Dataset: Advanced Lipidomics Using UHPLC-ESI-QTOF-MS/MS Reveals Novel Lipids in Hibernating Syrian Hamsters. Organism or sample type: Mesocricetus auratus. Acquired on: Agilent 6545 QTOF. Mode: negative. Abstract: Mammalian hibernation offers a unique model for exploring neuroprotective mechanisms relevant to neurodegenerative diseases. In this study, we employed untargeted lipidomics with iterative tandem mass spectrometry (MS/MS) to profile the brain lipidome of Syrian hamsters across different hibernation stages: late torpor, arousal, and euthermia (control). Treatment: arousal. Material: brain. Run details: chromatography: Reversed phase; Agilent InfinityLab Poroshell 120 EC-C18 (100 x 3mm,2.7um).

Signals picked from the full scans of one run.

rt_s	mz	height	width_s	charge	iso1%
714	149.009	1.7e3	2	-	-
714	711.436	1.5e3	13	-	-
714	600.346	1.4e3	34	-	-
714	877.699	1.2e3	2	-	-
714	533.386	1.2e3	6	-	-
715	1054.675	6.1e3	3	1	57
715	339.325	5.7e3	34	-	-
715	732.576	5.2e3	4	1	38
715	618.582	3.6e3	4	1	45
715	636.592	2.9e3	3	1	50
715	1136.677	2.5e3	2	1	55
715	894.682	2.2e3	2	-	-
715	890.591	2.0e3	3	-	-
715	1086.857	1.6e3	2	-	-
715	1100.873	1.6e3	2	-	-
715	657.507	1.5e3	2	-	-
715	1178.666	1.3e3	2	-	-
715	130.943	1.3e3	2	-	-
715	668.589	1.2e3	3	-	-
715	525.330	1.2e3	5	-	-
715	968.650	6.0e3	2	1	71
715	940.619	5.4e3	3	1	69
715	508.356	4.8e3	22	-	-
715	896.644	4.5e3	3	1	40
715	972.672	4.1e3	3	1	63
715	1092.937	2.9e3	3	1	83
715	1064.906	2.8e3	2	-	-
715	1006.677	2.5e3	2	-	-
715	1619.342	2.5e3	2	-	-
715	1114.695	2.1e3	2	-	-
715	593.408	2.0e3	9	-	-
715	769.621	1.8e3	2	-	-
715	888.595	1.8e3	2	-	-
715	613.361	1.8e3	28	-	-
715	843.596	1.6e3	4	-	-
715	929.651	1.5e3	2	-	-
715	139.022	1.3e3	28	-	-
715	1120.842	1.0e3	2	-	-
716	408.283	5.9e3	46	-	-
716	927.676	4.2e3	3	1	54
